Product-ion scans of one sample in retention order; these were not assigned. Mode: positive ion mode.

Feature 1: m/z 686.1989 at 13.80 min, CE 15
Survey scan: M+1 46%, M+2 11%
m/z (Th)	rel_int %
149.0440	27
221.0823	32
266.9965	21
268.0023	29
281.0508	41
341.0145	30
341.0211	78
342.0175	100
343.0147	84
356.0736	25
357.0667	24
429.0883	22
430.0898	47
431.0822	44

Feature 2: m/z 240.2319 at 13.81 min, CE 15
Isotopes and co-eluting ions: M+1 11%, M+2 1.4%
m/z (Th)	rel_int %
108.0835	42
116.0599	24
136.0430	45
136.9740	30
138.9534	86
150.0912	33
156.9636	44
162.9875	100
163.1256	26
182.9839	24
193.9838	33
194.1553	40
227.8116	32
240.2333	80

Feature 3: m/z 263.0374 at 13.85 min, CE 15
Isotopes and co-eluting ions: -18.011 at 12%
m/z (Th)	rel_int %
109.0790	66
121.0758	66
144.0792	64
151.0491	87
178.1300	83
192.9801	62
203.1228	92
205.0742	55
215.0931	100
228.8651	74
245.1473	74
246.0948	89
248.9909	68
258.9732	79

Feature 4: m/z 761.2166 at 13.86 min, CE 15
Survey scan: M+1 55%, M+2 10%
m/z (Th)	rel_int %
147.0667	64
207.0339	54
221.0853	75
268.9933	21
281.0508	100
282.0514	60
283.0489	80
341.0159	24
342.0157	40
343.0150	50
357.0623	26
430.0892	24
431.0839	27
761.2103	48

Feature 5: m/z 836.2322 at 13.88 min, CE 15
m/z (Th)	rel_int %
222.0889	20
231.1255	22
267.0006	20
281.0522	100
282.0571	19
283.0525	41
341.0161	21
355.0686	89
356.0668	35
357.0662	80
419.7446	26
532.3654	25
541.9024	20
746.4512	24

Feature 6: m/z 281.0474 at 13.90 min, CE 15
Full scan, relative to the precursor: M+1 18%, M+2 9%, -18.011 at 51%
m/z (Th)	rel_int %
109.0674	9
138.9867	8
146.8416	12
162.0520	8
162.8305	12
163.0938	14
182.9215	10
195.0888	8
198.9179	100
199.9197	22
202.0496	12
205.0176	11
225.1001	10
254.9277	13

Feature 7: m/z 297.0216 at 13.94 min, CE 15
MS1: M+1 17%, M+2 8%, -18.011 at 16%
m/z (Th)	rel_int %
119.0741	43
161.1313	37
170.9751	78
196.8989	37
198.9160	69
198.9202	89
205.0149	37
205.0219	41
218.1413	41
248.9920	54
250.9664	41
252.1968	39
256.1113	36
281.0497	100

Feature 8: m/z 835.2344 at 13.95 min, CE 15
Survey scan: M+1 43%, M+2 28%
m/z (Th)	rel_int %
207.0325	27
221.0857	70
266.9980	40
281.0520	62
283.0459	33
343.0128	25
355.0630	29
355.0709	69
356.0698	79
357.0667	100
357.0777	36
358.0663	51
402.9859	31
835.2404	26

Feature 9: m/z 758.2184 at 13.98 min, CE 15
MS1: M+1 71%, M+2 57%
m/z (Th)	rel_int %
147.0630	13
147.0677	18
149.0460	12
207.0329	23
221.0859	31
281.0503	100
282.0496	32
283.0479	12
341.0170	40
342.0180	18
355.0697	21
415.0352	25
429.0880	21
758.2209	10

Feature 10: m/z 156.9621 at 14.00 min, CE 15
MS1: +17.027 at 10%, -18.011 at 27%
m/z (Th)	rel_int %
120.9403	37
122.9557	100
128.0518	57
155.0776	46

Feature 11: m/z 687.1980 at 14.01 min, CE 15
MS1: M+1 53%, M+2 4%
m/z (Th)	rel_int %
147.0646	48
207.0328	59
223.0840	32
326.9853	37
341.0149	52
342.0157	42
343.0159	100
344.0181	27
355.0633	31
356.0693	34
357.0662	31
429.0891	33
430.0848	29
431.0870	63

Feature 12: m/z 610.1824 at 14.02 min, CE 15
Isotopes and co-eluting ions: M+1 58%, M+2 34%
m/z (Th)	rel_int %
147.0652	30
221.0820	33
221.0924	15
265.0215	18
266.9989	85
281.0496	44
282.0502	14
355.0668	100
356.0636	18
356.0720	28
357.0626	17
400.9846	15
401.9839	27
508.3734	15

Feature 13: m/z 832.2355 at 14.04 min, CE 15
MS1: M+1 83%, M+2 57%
m/z (Th)	rel_int %
147.0650	13
149.0454	15
221.0833	89
222.0854	13
266.9999	28
281.0507	85
282.0493	22
326.9676	23
341.0171	23
355.0682	100
356.0693	45
357.0670	12
429.0871	16
832.2378	32

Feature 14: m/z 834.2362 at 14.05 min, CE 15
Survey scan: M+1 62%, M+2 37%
m/z (Th)	rel_int %
221.0842	66
266.9960	34
281.0490	81
282.0519	41
283.0470	28
341.0181	25
342.0196	19
343.0166	37
355.0684	100
356.0727	73
357.0672	73
401.9827	19
416.0393	18
834.2335	22

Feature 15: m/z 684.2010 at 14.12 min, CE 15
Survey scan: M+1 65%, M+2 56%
m/z (Th)	rel_int %
147.0653	14
207.0316	20
221.0854	28
266.9998	28
281.0516	14
341.0182	100
342.0207	36
343.0122	20
355.0672	23
355.0743	13
400.9845	12
429.0856	32
430.0882	13
431.0889	19

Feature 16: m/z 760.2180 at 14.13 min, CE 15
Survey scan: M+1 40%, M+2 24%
m/z (Th)	rel_int %
147.0658	51
221.0852	29
222.0847	20
281.0490	100
282.0518	55
283.0493	76
341.0155	97
342.0204	63
343.0125	42
343.0229	30
355.0725	23
357.0663	21
416.0395	21
417.0362	29

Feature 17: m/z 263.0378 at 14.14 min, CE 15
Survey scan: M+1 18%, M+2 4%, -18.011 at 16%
m/z (Th)	rel_int %
131.0848	47
132.0493	47
145.0330	56
173.0884	53
179.0563	42
179.1177	37
197.9760	52
198.8397	61
204.1262	68
213.1084	44
221.1680	44
235.1367	61
241.1469	58
246.1750	100

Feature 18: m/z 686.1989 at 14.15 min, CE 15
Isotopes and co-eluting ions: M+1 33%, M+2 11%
m/z (Th)	rel_int %
147.0667	33
207.0321	83
209.0326	38
221.0836	81
283.0487	55
341.0165	100
342.0152	81
343.0155	85
344.0140	32
355.0715	43
401.9844	54
402.9781	40
430.0844	69
431.0853	40

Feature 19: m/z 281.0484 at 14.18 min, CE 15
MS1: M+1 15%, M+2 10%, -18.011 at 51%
m/z (Th)	rel_int %
103.8864	13
146.1071	9
154.0413	7
198.9195	100
202.0489	12
215.9398	8
216.9295	12
226.0857	7
232.9679	9
242.2394	10
245.0263	10
250.9677	8
265.0195	16
266.0226	10

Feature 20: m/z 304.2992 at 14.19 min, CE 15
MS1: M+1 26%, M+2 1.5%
m/z (Th)	rel_int %
182.9229	45
185.1323	15
196.9372	12
198.0936	14
200.9298	14
200.9366	18
212.2366	56
222.9527	51
223.9541	22
256.3116	11
262.1837	12
272.1679	18
290.1719	14
304.2975	100

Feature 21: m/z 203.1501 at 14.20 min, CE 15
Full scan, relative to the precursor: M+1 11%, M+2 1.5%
m/z (Th)	rel_int %
116.0731	33
123.9577	22
124.9712	100
125.9711	41
130.0647	27
132.1057	26
136.9715	37
140.9717	33
147.0953	37
152.0367	26
156.9666	33
162.0533	28
169.0863	24
176.0665	35

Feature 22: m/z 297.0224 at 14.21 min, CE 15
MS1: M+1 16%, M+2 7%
m/z (Th)	rel_int %
126.0538	48
136.1093	30
176.1286	44
181.9780	28
182.9254	28
197.7668	29
198.9178	100
210.0527	35
215.1266	38
248.9879	43
249.9863	40
250.9991	27
269.0401	32
272.3080	33

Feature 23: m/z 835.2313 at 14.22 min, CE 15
m/z (Th)	rel_int %
147.0648	38
221.0835	51
223.0808	34
268.9935	27
281.0510	100
282.0490	43
283.0424	33
343.0160	32
355.0709	80
356.0709	51
357.0658	47
357.0753	36
358.0628	33
417.0308	42

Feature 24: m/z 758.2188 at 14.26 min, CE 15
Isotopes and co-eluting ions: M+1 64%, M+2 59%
m/z (Th)	rel_int %
147.0642	15
207.0328	17
221.0839	22
266.9982	12
281.0501	100
282.0507	28
283.0499	12
324.9865	9
326.9634	18
341.0175	43
342.0166	13
355.0702	18
429.0880	12
758.2148	13

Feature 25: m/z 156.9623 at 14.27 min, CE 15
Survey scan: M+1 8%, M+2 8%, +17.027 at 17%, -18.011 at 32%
m/z (Th)	rel_int %
144.5889	100

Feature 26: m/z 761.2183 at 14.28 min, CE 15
m/z (Th)	rel_int %
147.0659	37
207.0358	38
221.0847	49
281.0478	40
281.0537	100
282.0504	90
283.0448	64
283.0529	57
341.0167	34
342.0160	32
343.0163	29
357.0682	33
417.0405	31
505.1100	26

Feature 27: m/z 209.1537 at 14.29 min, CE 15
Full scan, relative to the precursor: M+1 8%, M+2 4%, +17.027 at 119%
m/z (Th)	rel_int %
122.9573	100
124.0501	18
140.9682	50
150.1143	19
152.1035	38
157.1303	32
162.0901	19
166.1156	20
176.1120	34
178.1227	67
192.1358	61
193.1335	42
193.1450	91
194.1670	19

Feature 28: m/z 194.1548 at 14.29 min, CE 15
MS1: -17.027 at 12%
m/z (Th)	rel_int %
103.0534	11
107.0497	22
110.0993	8
120.9436	11
135.0406	7
136.1111	7
138.9517	100
139.9496	5
140.9719	10
146.0966	5
156.9625	83
164.0796	9
164.1118	12
166.1578	6

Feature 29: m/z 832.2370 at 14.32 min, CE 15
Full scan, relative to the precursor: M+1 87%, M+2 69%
m/z (Th)	rel_int %
147.0647	21
207.0315	24
221.0844	54
222.0860	22
267.0013	20
281.0486	100
282.0501	34
341.0168	39
355.0692	90
356.0710	50
400.9854	13
415.0359	11
429.0894	12
832.2418	11

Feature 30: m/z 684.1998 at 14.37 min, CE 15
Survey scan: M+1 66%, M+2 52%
m/z (Th)	rel_int %
147.0666	19
207.0316	11
221.0848	21
266.9990	27
281.0499	25
324.9895	9
341.0172	100
342.0173	27
343.0143	14
355.0723	22
400.9843	14
429.0923	13
430.0870	21
431.0881	15

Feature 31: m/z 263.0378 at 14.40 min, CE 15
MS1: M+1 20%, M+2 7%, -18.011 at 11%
m/z (Th)	rel_int %
132.0443	44
137.9718	40
140.1093	42
151.0271	46
159.0258	37
176.0823	44
193.1370	53
195.9444	40
196.9686	36
205.2427	44
207.0002	100
213.1360	60
218.1586	47
229.0557	37

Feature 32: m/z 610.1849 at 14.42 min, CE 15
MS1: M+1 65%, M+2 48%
m/z (Th)	rel_int %
147.0645	27
221.0833	70
265.0179	16
266.9953	72
267.9991	30
281.0517	33
285.0125	16
326.9675	21
355.0664	100
356.0640	22
400.9826	26
401.9863	41
402.9801	16
455.1880	14

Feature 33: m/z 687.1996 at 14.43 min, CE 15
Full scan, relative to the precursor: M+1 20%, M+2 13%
m/z (Th)	rel_int %
221.0832	47
282.0527	22
326.9828	28
341.0189	50
342.0205	28
343.0138	100
344.0111	26
357.0648	41
402.9822	50
429.0875	39
430.0883	46
431.0812	35
524.2730	23
679.7085	24

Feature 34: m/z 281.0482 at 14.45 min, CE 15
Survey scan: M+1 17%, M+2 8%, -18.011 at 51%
m/z (Th)	rel_int %
102.0026	8
133.0862	8
150.0912	8
180.9114	10
182.9223	9
198.9188	100
199.9210	11
201.0471	7
210.7688	9
224.8686	8
234.0369	8
263.0336	11
266.0160	8
266.9995	9

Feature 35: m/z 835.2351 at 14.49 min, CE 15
m/z (Th)	rel_int %
208.0349	46
221.0801	61
222.0861	37
267.0014	41
281.0508	63
282.0511	44
283.0563	100
355.0742	45
356.0644	41
357.0709	54
429.0914	42
701.6536	41
783.1588	52
803.0414	37

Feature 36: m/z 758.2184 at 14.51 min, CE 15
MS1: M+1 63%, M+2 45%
m/z (Th)	rel_int %
147.0652	10
207.0330	18
221.0859	22
267.0003	13
281.0505	100
282.0514	22
283.0493	12
326.9654	11
341.0172	36
342.0144	14
355.0707	19
416.0398	10
429.0884	10
758.2233	8

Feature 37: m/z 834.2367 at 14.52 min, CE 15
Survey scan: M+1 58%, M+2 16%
m/z (Th)	rel_int %
147.0657	27
149.0466	14
221.0834	49
222.0848	16
267.0002	21
281.0502	48
282.0493	23
283.0478	27
345.9668	17
355.0668	100
356.0698	58
357.0678	41
358.0641	18
834.2328	25

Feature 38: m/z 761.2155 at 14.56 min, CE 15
m/z (Th)	rel_int %
207.0315	22
209.0285	14
221.0874	14
222.0829	16
222.0875	15
223.0797	20
281.0511	100
282.0488	67
283.0495	81
284.0463	22
342.0242	15
343.0136	28
357.0684	27
417.0393	24

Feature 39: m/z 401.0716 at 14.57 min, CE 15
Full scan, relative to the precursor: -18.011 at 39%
m/z (Th)	rel_int %
175.0859	75
235.1399	67
248.1446	46
263.0439	48
271.1074	56
271.1447	100
281.0438	50
283.0772	40
302.8890	42
324.9652	56
326.9793	42
342.8320	67
353.3934	52
365.0646	50

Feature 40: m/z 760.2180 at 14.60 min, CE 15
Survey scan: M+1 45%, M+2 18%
m/z (Th)	rel_int %
147.0650	26
207.0312	20
221.0844	38
222.0822	14
222.0874	12
281.0500	100
282.0499	42
283.0475	28
326.9698	17
341.0165	32
356.0675	14
415.0380	13
504.1043	14
505.1030	19

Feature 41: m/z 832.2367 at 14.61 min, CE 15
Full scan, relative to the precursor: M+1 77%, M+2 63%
m/z (Th)	rel_int %
147.0653	28
207.0281	10
221.0837	44
266.9986	30
281.0512	100
326.9650	14
341.0163	17
355.0693	99
356.0649	34
356.0756	27
357.0714	16
415.0334	20
429.0847	11
832.2274	12

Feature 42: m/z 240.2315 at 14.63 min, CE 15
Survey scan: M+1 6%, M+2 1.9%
m/z (Th)	rel_int %
108.0585	59
120.9455	27
133.0804	22
137.1121	24
138.9506	100
141.1290	51
162.9898	25
166.0734	25
180.0117	24
181.1348	93
184.2048	27
195.0822	28
208.0519	28
226.1218	24

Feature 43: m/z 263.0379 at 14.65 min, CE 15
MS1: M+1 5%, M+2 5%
m/z (Th)	rel_int %
106.1384	60
113.1209	65
120.1497	69
121.0586	95
125.0440	60
162.1299	61
170.0139	56
206.9962	100
214.8887	81
221.0807	61
223.1027	58
240.7412	55
249.0972	60
255.0037	82

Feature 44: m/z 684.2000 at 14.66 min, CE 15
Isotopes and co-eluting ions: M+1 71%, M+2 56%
m/z (Th)	rel_int %
147.0659	16
207.0324	22
207.0378	9
208.0352	10
221.0838	22
266.9991	21
281.0510	13
324.9857	19
341.0174	100
342.0150	18
343.0132	13
355.0702	23
429.0869	36
684.1932	9

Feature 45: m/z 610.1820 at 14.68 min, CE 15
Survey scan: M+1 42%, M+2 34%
m/z (Th)	rel_int %
147.0654	15
149.0443	30
221.0829	50
265.0173	12
266.9994	100
267.9996	11
268.9950	10
281.0447	11
281.0500	37
309.3346	13
355.0692	94
356.0738	46
400.9796	15
610.1803	10

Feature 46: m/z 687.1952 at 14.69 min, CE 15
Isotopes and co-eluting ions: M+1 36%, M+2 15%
m/z (Th)	rel_int %
207.0322	74
208.0360	36
209.0336	27
221.0820	31
222.0856	69
223.0825	28
341.0133	72
342.0165	100
343.0092	59
355.0666	27
431.0835	41
432.1765	34
443.6514	45
566.8005	38

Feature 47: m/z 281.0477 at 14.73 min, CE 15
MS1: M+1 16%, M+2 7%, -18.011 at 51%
m/z (Th)	rel_int %
106.1083	22
111.8443	17
123.1208	21
128.1233	24
130.0160	24
168.0843	42
169.9695	21
172.1682	24
178.0561	22
182.9242	37
198.9174	100
199.9174	21
249.0426	23
265.0261	17

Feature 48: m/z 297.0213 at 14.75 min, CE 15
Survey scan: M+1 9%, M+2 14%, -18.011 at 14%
m/z (Th)	rel_int %
102.0907	31
132.0919	21
136.1156	34
152.0209	17
179.0051	20
182.9274	35
190.0341	20
195.1203	17
198.9180	100
199.9175	38
216.9282	20
252.1943	21
281.0515	33
281.0571	56

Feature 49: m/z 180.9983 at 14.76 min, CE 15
m/z (Th)	rel_int %
106.9635	57
110.0691	54
120.9400	54
122.9590	86
135.0824	54
138.9470	77
140.9491	71
141.0744	69
151.1237	66
157.9667	100
165.0019	60
165.1391	63
167.0649	57
169.0549	71

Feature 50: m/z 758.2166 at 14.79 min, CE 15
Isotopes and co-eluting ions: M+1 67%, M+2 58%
m/z (Th)	rel_int %
147.0659	31
207.0320	24
221.0842	25
281.0507	100
282.0488	25
282.0543	10
283.0480	12
326.9637	23
341.0172	44
342.0159	12
355.0666	19
415.0369	13
429.0850	18
503.1063	20

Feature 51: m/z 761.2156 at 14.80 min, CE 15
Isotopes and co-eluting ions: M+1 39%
m/z (Th)	rel_int %
147.0658	28
281.0510	100
282.0486	32
283.0505	15
284.0469	18
327.9671	18
341.0174	30
342.0177	32
343.0123	21
431.0833	19
505.1053	13
506.1062	15
697.7864	15
761.2146	29

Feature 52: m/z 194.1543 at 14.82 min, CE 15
m/z (Th)	rel_int %
106.9637	5
107.0490	8
124.0643	4
136.9752	7
138.0871	6
138.0966	10
138.9513	100
156.9599	10
156.9663	11
156.9923	5
164.1084	5
178.1186	4
178.1252	6
194.1520	9

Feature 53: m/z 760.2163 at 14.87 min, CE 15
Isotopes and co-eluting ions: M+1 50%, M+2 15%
m/z (Th)	rel_int %
147.0662	33
207.0309	27
267.9954	16
281.0496	100
282.0525	41
283.0480	41
328.9582	18
341.0146	54
342.0153	47
343.0127	17
417.0357	23
430.0886	22
505.1068	20
760.2216	21

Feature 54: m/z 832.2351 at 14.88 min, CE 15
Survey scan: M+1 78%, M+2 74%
m/z (Th)	rel_int %
147.0665	11
221.0841	67
222.0851	12
266.9997	34
281.0481	34
282.0504	23
283.0468	11
326.9614	12
341.0161	35
355.0688	100
356.0639	11
356.0720	24
357.0660	22
832.2451	11

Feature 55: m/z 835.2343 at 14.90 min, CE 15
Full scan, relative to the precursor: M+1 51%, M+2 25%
m/z (Th)	rel_int %
207.0366	24
221.0848	70
222.0850	40
266.9991	29
268.9941	41
281.0500	90
282.0518	42
283.0475	33
341.0150	45
355.0676	100
356.0678	89
357.0650	52
358.0702	28
402.9838	34

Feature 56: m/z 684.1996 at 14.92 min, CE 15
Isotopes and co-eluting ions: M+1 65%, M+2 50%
m/z (Th)	rel_int %
147.0666	31
207.0341	40
221.0851	42
222.0860	19
266.9977	22
281.0513	28
324.9853	21
341.0184	100
342.0205	37
343.0160	26
355.0690	31
400.9852	28
429.0871	73
430.0869	25

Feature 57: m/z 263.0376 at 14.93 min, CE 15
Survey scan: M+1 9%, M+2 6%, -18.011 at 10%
m/z (Th)	rel_int %
104.1071	50
105.0690	88
133.0748	77
134.0610	67
160.0993	52
163.1022	58
169.8168	50
182.7800	56
184.0594	57
193.0834	56
200.0484	87
205.0389	100
224.9562	65
231.0226	58

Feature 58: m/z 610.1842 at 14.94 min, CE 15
m/z (Th)	rel_int %
149.0442	18
221.0833	100
266.9942	55
267.0018	67
268.0029	22
281.0496	85
282.0511	29
326.9648	37
355.0631	31
355.0725	84
357.0659	71
368.9881	22
400.9832	57
401.9832	21

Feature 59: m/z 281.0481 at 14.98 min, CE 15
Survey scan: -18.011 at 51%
m/z (Th)	rel_int %
101.9513	45
111.0460	17
119.0908	18
128.1124	20
138.1015	19
182.9196	19
191.0013	20
198.9180	100
202.0466	29
206.1464	32
216.9269	32
250.9654	24
264.7626	20
267.7646	24

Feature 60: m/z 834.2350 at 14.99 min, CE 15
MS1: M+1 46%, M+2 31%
m/z (Th)	rel_int %
147.0670	22
207.0328	28
221.0844	48
266.9971	24
281.0502	72
282.0489	20
341.0210	22
342.0202	19
343.0178	16
355.0706	100
356.0708	69
357.0694	31
415.0367	19
834.2315	18

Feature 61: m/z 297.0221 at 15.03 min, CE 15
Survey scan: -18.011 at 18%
m/z (Th)	rel_int %
122.0596	57
140.0761	46
165.0893	55
186.1839	55
190.9995	68
197.1380	55
198.9196	100
207.0327	46
209.0114	46
216.9301	37
265.0221	49
281.0473	75
281.0545	59
282.0544	40

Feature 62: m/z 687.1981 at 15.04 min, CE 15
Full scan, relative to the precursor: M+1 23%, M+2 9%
m/z (Th)	rel_int %
209.0282	33
221.0860	76
268.9977	36
341.0157	35
342.0164	100
343.0062	38
343.0135	99
343.0206	51
344.0167	45
355.0717	44
357.0712	44
430.0917	61
431.0859	96
687.2020	37

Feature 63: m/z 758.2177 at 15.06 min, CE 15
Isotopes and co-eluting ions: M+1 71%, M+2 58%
m/z (Th)	rel_int %
147.0654	24
207.0322	17
221.0848	22
281.0504	100
282.0503	32
283.0473	13
326.9628	10
341.0176	49
342.0154	12
355.0694	18
415.0340	20
429.0869	15
503.1043	16
758.2205	13

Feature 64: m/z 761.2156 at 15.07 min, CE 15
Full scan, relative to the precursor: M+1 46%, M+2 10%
m/z (Th)	rel_int %
147.0657	36
207.0326	30
221.0851	31
222.0859	16
281.0489	100
282.0514	53
283.0460	73
326.9655	31
327.9662	15
341.0138	19
341.0204	27
343.0134	41
504.1045	18
761.2183	27

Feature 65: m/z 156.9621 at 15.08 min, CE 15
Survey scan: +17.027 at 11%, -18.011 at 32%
m/z (Th)	rel_int %
111.0738	96
126.0443	92
138.9487	100
156.9636	60

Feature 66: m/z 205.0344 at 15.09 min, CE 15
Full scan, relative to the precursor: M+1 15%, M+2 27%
m/z (Th)	rel_int %
134.0583	8
136.0763	26
150.0922	10
159.0956	8
162.0895	13
176.1083	35
177.1193	9
178.1245	19
179.1258	13
180.1780	7
192.1378	100
192.1592	8
193.1354	11
193.1464	32

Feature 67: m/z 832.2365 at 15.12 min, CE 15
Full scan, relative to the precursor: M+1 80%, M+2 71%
m/z (Th)	rel_int %
147.0659	13
207.0326	13
221.0841	39
222.0845	10
266.9987	26
281.0507	68
282.0495	14
326.9644	10
341.0159	22
355.0684	100
356.0684	30
357.0660	14
400.9814	10
832.2361	12

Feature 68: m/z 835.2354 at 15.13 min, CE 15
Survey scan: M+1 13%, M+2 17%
m/z (Th)	rel_int %
147.0668	26
207.0303	27
221.0832	49
222.0845	29
266.9978	33
281.0497	68
282.0553	44
283.0485	48
284.0503	26
326.9671	25
355.0684	100
356.0672	38
357.0666	89
358.0680	21

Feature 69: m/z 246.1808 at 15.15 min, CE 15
m/z (Th)	rel_int %
100.0752	100
110.1000	25
117.1006	22
117.1058	30
166.9682	19
190.9998	27
191.9976	27
198.9204	27
200.9316	21
203.1232	23
207.0296	25
215.1206	18
230.2683	29
246.1819	22

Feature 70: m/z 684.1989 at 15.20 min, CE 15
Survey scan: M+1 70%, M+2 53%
m/z (Th)	rel_int %
147.0656	14
207.0321	31
221.0843	41
266.9972	20
281.0492	29
324.9865	20
341.0162	100
342.0169	29
343.0158	21
355.0698	47
429.0860	57
430.0890	22
431.0855	14
684.1979	13

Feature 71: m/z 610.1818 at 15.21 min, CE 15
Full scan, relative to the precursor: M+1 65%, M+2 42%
m/z (Th)	rel_int %
147.0627	18
147.0695	10
150.0453	10
221.0848	49
222.0852	20
266.9984	90
267.9984	18
281.0497	58
282.0558	11
326.9652	10
355.0691	100
356.0688	42
357.0668	16
400.9830	30

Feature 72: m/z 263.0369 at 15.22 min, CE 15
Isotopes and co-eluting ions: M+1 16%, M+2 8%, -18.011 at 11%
m/z (Th)	rel_int %
126.0424	67
130.0717	53
132.0466	61
135.0918	75
165.0185	65
170.0537	57
174.1299	88
176.0415	67
178.9625	73
204.1543	55
214.1829	69
221.0797	100
246.0301	57
248.1090	61

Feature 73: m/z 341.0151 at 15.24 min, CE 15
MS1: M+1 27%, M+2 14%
m/z (Th)	rel_int %
203.0010	9
240.2287	49
240.2369	9
242.1552	10
248.9906	11
266.9538	7
296.9177	21
323.2502	11
324.9821	18
324.9887	10
326.9653	100
327.4068	8
327.9637	10
341.0187	13

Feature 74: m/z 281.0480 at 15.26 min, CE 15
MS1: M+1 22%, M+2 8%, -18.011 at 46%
m/z (Th)	rel_int %
109.8556	18
119.9926	19
120.9404	21
190.9999	36
192.9799	18
192.9990	18
198.9174	100
222.9302	17
248.9858	41
250.9674	87
251.2013	25
252.1149	18
265.0194	30
267.9979	24

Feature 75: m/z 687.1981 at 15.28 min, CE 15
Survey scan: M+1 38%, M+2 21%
m/z (Th)	rel_int %
147.0669	29
207.0314	38
221.0834	25
223.0810	22
268.9973	31
281.0529	21
326.9849	20
341.0169	55
342.0149	31
342.0216	26
343.0157	100
357.0700	51
380.9086	27
432.0894	28

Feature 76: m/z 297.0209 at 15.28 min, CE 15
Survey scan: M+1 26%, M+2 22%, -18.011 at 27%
m/z (Th)	rel_int %
156.9607	33
191.0002	56
192.9839	49
198.9182	36
207.0307	62
248.9861	98
249.9900	39
265.0173	37
265.0246	53
266.9938	36
267.0012	31
267.0342	39
281.0505	100
282.0578	28

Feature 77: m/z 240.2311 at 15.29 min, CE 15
m/z (Th)	rel_int %
117.0506	42
138.9866	54
140.9490	41
156.9607	42
158.9767	43
162.9908	42
179.0762	43
183.0997	54
190.9965	51
193.0001	49
196.1069	100
217.0224	65
221.1662	51
222.9458	42

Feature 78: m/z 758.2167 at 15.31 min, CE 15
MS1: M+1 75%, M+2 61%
m/z (Th)	rel_int %
147.0657	26
207.0319	20
221.0830	27
266.9973	14
281.0503	100
282.0516	31
283.0475	13
341.0168	42
342.0178	15
355.0710	12
415.0338	15
429.0855	14
503.1072	16
758.2190	12

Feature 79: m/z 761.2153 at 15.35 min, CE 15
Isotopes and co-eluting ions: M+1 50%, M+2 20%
m/z (Th)	rel_int %
147.0664	39
207.0314	25
221.0852	33
266.9968	18
281.0497	100
282.0509	67
283.0501	64
341.0163	40
342.0172	26
343.0153	50
355.0692	19
357.0627	15
505.1057	28
761.2263	15

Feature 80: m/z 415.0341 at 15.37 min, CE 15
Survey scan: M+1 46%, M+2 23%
m/z (Th)	rel_int %
136.8512	5
151.1141	5
251.1431	4
297.9189	5
326.9662	100
327.9651	17
328.3221	5
328.9630	9
370.9307	6
370.9376	4
384.9546	23
386.9635	9
400.9738	6
400.9890	7

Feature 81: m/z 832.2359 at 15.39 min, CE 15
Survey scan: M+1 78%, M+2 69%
m/z (Th)	rel_int %
147.0659	17
207.0331	14
221.0840	44
222.0851	12
266.9987	32
281.0504	69
282.0514	16
326.9643	14
341.0165	25
355.0689	100
356.0695	28
357.0664	17
415.0349	12
832.2361	17

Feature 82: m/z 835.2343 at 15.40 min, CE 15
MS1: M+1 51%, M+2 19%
m/z (Th)	rel_int %
147.0657	22
207.0320	29
221.0839	64
222.0862	24
266.9984	33
281.0504	69
282.0515	42
283.0475	40
341.0152	24
343.0145	31
355.0681	73
356.0686	66
357.0659	100
358.0659	22

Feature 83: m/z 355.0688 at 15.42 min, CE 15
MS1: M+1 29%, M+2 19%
m/z (Th)	rel_int %
222.9344	24
222.9424	15
229.1534	22
236.1304	14
238.9669	15
250.9664	61
251.9658	17
266.9979	100
268.0033	25
269.2752	16
299.2445	18
324.9896	51
326.9605	21
343.7591	18

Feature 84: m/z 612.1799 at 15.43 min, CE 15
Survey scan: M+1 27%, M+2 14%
m/z (Th)	rel_int %
147.0646	35
221.0836	39
267.0027	69
268.9931	49
269.0000	42
281.0524	39
282.0495	100
283.0502	29
355.0690	77
356.0717	41
357.0693	73
358.0641	51
402.9787	27
612.1835	39

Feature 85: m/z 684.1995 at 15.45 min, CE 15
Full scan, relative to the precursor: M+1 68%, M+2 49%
m/z (Th)	rel_int %
147.0665	21
207.0324	29
221.0840	42
222.0838	12
266.9978	25
281.0492	22
324.9848	16
341.0167	100
342.0161	31
355.0688	30
356.0721	11
400.9843	15
429.0864	42
430.0874	26

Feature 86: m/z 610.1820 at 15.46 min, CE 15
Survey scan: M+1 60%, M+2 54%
m/z (Th)	rel_int %
147.0662	40
221.0840	76
222.0856	20
266.9986	100
268.0009	33
268.9957	16
281.0504	66
283.0494	23
355.0629	38
355.0714	87
356.0641	26
356.0709	33
357.0646	36
400.9818	42

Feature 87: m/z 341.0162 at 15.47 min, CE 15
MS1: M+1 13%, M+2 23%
m/z (Th)	rel_int %
118.0648	7
194.9805	8
240.2275	13
240.2355	11
250.9746	5
264.9802	6
296.9178	18
324.9884	22
325.2077	5
326.9628	100
327.9593	9
327.9651	19
328.9502	7
328.9561	7

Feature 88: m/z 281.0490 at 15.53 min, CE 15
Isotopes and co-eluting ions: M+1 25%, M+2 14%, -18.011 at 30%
m/z (Th)	rel_int %
178.9658	42
198.9173	39
222.9359	57
248.9852	81
248.9915	66
249.9876	49
250.9660	100
251.9636	27
251.9753	30
253.2132	36
258.8178	35
265.0206	83
266.1228	28
266.9960	70

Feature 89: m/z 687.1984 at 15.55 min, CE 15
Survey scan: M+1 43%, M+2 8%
m/z (Th)	rel_int %
147.0657	34
207.0323	38
221.0855	29
222.0818	25
223.0791	36
341.0142	55
342.0165	60
343.0146	100
344.0134	35
356.0657	31
357.0685	43
429.0887	32
430.0875	40
431.0847	81

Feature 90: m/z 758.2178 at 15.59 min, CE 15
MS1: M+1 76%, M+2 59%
m/z (Th)	rel_int %
147.0662	22
207.0326	22
221.0836	21
266.9983	11
281.0503	100
282.0512	31
326.9646	19
341.0163	46
342.0158	19
343.0140	10
355.0689	16
415.0344	18
429.0857	15
503.1041	12

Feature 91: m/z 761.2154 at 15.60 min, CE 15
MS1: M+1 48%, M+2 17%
m/z (Th)	rel_int %
147.0658	41
221.0836	34
222.0827	24
281.0510	100
282.0514	81
283.0467	79
341.0190	43
343.0180	29
355.0681	25
375.2738	29
417.0325	33
431.0806	28
505.1045	28
761.2119	26

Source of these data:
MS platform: Waters SYNAPT G2-S
